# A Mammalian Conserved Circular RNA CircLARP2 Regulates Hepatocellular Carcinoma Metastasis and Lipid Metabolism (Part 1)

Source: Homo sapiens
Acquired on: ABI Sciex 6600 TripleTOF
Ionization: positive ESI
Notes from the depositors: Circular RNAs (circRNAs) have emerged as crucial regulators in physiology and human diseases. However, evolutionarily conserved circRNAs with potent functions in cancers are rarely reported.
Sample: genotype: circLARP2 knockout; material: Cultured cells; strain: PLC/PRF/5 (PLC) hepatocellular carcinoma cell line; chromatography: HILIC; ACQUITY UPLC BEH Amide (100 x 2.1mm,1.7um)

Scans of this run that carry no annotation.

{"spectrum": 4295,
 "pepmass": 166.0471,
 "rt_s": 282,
 "peaks": [[120.0817, 100], [103.0503, 62], [77.0356, 17], [91.0604, 13], [93.0680, 13], [74.0616, 8], [83.0003, 8], [83.9942, 8], [91.0497, 8], [42.0343, 4], [56.0477, 4], [57.0325, 4], [70.0611, 4], [74.0265, 4], [79.0466, 4], [118.0561, 4], [131.0464, 4], [120.0586, 4]]}

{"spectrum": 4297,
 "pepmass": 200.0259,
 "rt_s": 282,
 "peaks": [[98.9732, 100], [124.0092, 47], [67.9807, 23], [96.0054, 23], [56.9625, 12], [70.0575, 12], [93.9989, 12], [114.0867, 12]]}

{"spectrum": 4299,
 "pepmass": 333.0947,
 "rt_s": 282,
 "peaks": [[207.0503, 100], [211.0671, 100], [237.0438, 100]]}

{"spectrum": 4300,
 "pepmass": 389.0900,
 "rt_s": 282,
 "peaks": [[206.0426, 100], [72.0856, 10], [129.0497, 5], [174.0194, 5]]}

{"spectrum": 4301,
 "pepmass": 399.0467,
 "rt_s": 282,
 "peaks": [[250.0981, 100], [97.0284, 60], [136.0658, 60], [102.0570, 40], [136.0560, 40], [237.9945, 40], [40.9607, 20], [205.9538, 20], [227.9592, 20], [249.3076, 20], [298.0838, 20], [298.1056, 20]]}

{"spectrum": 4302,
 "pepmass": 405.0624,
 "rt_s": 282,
 "peaks": [[222.0133, 100], [206.0405, 11]]}

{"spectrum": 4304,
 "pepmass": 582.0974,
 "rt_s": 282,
 "peaks": [[222.0217, 100], [399.0402, 100], [383.0793, 50], [237.9815, 25], [383.0600, 25], [383.1068, 25], [389.0126, 25], [399.0037, 25], [399.0711, 25], [420.9474, 25], [550.0599, 25]]}

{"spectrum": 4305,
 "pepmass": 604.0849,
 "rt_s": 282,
 "peaks": [[222.0133, 100], [237.9902, 97], [383.0820, 39], [405.0530, 39], [421.0483, 39], [475.2724, 39], [222.0364, 19], [238.0119, 19], [405.0728, 19], [457.2855, 19], [475.3061, 19], [529.3182, 19]]}

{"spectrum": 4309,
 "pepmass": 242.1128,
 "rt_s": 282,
 "peaks": [[124.0843, 100], [196.1160, 75], [136.0904, 50], [170.0860, 50], [83.0592, 25], [95.0564, 25], [98.9704, 25], [99.9767, 25], [121.9894, 25], [125.0064, 25], [136.0789, 25], [138.1010, 25], [196.0943, 25]]}

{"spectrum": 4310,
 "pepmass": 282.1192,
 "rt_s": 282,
 "peaks": [[150.0728, 100], [124.0013, 14], [200.0198, 6], [167.9941, 5], [200.0338, 5], [121.9941, 3]]}

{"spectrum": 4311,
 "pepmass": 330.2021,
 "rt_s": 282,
 "peaks": [[70.0669, 100], [150.0694, 50], [171.1120, 50]]}

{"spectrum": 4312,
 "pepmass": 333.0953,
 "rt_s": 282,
 "peaks": [[166.0491, 100], [201.0466, 100], [253.0692, 100], [255.0717, 100], [273.0817, 100], [315.0866, 100]]}

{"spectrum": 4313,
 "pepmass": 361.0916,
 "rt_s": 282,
 "peaks": [[200.0198, 100], [124.0060, 87], [156.0303, 18], [167.9996, 18], [182.0191, 11], [249.0459, 11], [325.0620, 11], [329.0773, 11], [121.9894, 7], [139.9966, 7], [140.0049, 7], [182.0020, 7], [214.0418, 7], [265.0466, 7], [311.0413, 7], [311.0562, 7], [343.0699, 7], [343.1011, 7], [81.0670, 4], [96.0068, 4], [137.0692, 4], [138.0201, 4], [142.0173, 4], [177.9865, 4], [211.0365, 4], [228.9830, 4], [242.0831, 4], [249.0237, 4], [257.0459, 4], [279.0611, 4], [279.0705, 4], [283.0684, 4], [325.0848, 4], [343.0543, 4]]}

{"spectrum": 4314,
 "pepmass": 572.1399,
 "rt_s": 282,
 "peaks": [[206.0365, 100], [389.0791, 60], [572.1343, 60], [512.0740, 40], [371.0651, 20], [522.0754, 20], [554.2965, 20]]}

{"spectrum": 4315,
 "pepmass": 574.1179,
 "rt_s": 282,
 "peaks": [[206.0325, 100], [428.0667, 100], [428.0871, 100], [457.1413, 100], [501.0961, 100], [457.1022, 67], [501.1307, 67], [221.9966, 33], [225.9692, 33], [237.9837, 33], [501.0615, 33], [574.1191, 33]]}

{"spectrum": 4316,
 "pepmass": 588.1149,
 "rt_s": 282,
 "peaks": [[222.0217, 100], [405.0530, 39], [206.0325, 15], [206.0466, 15], [389.0930, 15], [366.9863, 8], [388.9488, 8], [389.0763, 8], [404.9370, 8], [405.0275, 8], [528.0032, 8]]}

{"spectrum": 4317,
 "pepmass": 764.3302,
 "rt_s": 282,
 "peaks": [[222.0196, 100], [237.9880, 100]]}

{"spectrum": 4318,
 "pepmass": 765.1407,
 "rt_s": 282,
 "peaks": [[566.1202, 100], [582.0996, 100], [566.1035, 75], [566.1436, 75], [221.9987, 25], [237.9880, 25], [582.0352, 25], [747.1641, 25]]}

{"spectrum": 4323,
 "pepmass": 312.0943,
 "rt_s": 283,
 "peaks": [[150.0778, 100]]}

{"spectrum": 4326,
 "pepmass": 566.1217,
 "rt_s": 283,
 "peaks": [[566.1295, 100], [383.0650, 79], [206.0362, 48], [222.0193, 32], [373.0352, 32], [404.9224, 32], [404.9591, 32], [534.0937, 32], [548.1198, 32], [222.0026, 16], [339.9144, 16], [351.0222, 16], [382.9522, 16], [404.9026, 16], [405.0609, 16], [502.0805, 16], [534.1132, 16], [548.0836, 16]]}

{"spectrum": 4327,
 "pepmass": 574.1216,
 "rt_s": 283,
 "peaks": [[428.0952, 100], [222.0193, 67], [428.1243, 67], [457.0926, 67], [501.1143, 67], [391.0240, 33], [391.0768, 33], [428.0516, 33], [457.1136, 33], [566.1429, 33]]}

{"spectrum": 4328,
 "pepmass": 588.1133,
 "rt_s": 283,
 "peaks": [[222.0152, 100], [405.0807, 76], [206.0362, 39], [389.0952, 39], [405.0440, 39], [588.1084, 29], [404.9280, 20], [405.1005, 20], [237.9877, 10], [389.0647, 10], [588.1220, 10]]}

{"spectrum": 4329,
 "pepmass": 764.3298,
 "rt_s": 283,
 "peaks": [[764.3226, 100], [566.1228, 8], [761.9857, 8]]}

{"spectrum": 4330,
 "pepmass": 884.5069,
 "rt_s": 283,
 "peaks": [[884.5193, 100], [460.2285, 13], [237.9747, 6], [825.0267, 6]]}

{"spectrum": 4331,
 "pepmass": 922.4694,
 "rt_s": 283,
 "peaks": [[237.9877, 100], [884.4901, 50]]}

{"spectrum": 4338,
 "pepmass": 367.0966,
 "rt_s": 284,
 "peaks": [[206.0342, 100], [303.0386, 100], [174.0173, 50], [271.0509, 50], [317.0598, 50], [335.0560, 50]]}

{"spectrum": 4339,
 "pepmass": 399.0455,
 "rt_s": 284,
 "peaks": [[250.0845, 100], [136.0591, 75], [97.0311, 50], [237.9769, 50], [237.9899, 50], [40.9580, 25], [102.0583, 25], [145.0305, 25], [264.0863, 25], [298.1053, 25], [325.9920, 25], [326.0707, 25], [399.0425, 25]]}

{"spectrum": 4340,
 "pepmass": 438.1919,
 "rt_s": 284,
 "peaks": [[238.9925, 100], [421.1717, 100], [176.8781, 67], [237.9877, 67], [89.0600, 33], [133.0793, 33], [324.1425, 33], [421.1515, 33]]}

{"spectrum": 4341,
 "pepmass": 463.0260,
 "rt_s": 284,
 "peaks": [[222.0172, 100], [222.0026, 80], [237.9790, 20], [239.9798, 20], [342.0135, 20], [344.1244, 20]]}

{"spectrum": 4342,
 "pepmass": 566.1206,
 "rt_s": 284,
 "peaks": [[566.1128, 100], [222.0172, 62], [383.0567, 47], [404.9280, 47], [206.0362, 31], [373.0080, 31], [548.1132, 31], [237.9855, 16], [323.9680, 16], [382.9440, 16], [404.9535, 16]]}

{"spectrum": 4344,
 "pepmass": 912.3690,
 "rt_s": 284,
 "peaks": [[237.9877, 100], [421.0304, 50], [656.0164, 50]]}

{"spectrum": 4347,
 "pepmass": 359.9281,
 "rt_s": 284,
 "peaks": [[160.9051, 100], [176.8763, 67]]}

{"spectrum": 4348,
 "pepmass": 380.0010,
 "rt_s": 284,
 "peaks": [[222.0130, 100], [180.8680, 50], [237.9920, 50]]}

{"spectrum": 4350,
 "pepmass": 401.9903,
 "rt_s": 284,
 "peaks": [[222.0172, 100], [237.9942, 100], [237.9769, 67], [129.0511, 33], [162.8988, 33], [178.8722, 33], [238.0050, 33]]}

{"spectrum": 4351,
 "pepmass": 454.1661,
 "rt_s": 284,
 "peaks": [[437.1529, 100], [454.1651, 67], [238.0007, 33]]}

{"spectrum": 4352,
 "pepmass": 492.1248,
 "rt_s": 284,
 "peaks": [[474.1145, 100], [176.8744, 50], [208.9673, 50], [237.9747, 50], [237.9964, 50], [377.0737, 50]]}

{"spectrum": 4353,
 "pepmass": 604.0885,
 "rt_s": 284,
 "peaks": [[237.9834, 100], [222.0089, 95], [405.0524, 21], [421.0448, 21], [405.0638, 14], [421.0275, 14], [421.0708, 14], [404.9252, 7], [410.8994, 7], [420.9180, 7], [420.9958, 7]]}

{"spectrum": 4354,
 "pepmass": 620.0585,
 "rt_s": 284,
 "peaks": [[237.9899, 100], [222.0193, 41], [421.0391, 30], [176.8744, 3], [420.9064, 3], [420.9698, 3], [421.1227, 3], [437.0089, 3], [437.0354, 3]]}

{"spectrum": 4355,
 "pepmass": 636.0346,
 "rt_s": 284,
 "peaks": [[237.9877, 100], [437.0207, 11]]}

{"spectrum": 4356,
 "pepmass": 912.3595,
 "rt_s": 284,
 "peaks": [[237.9769, 100], [176.8781, 33], [813.9643, 33]]}
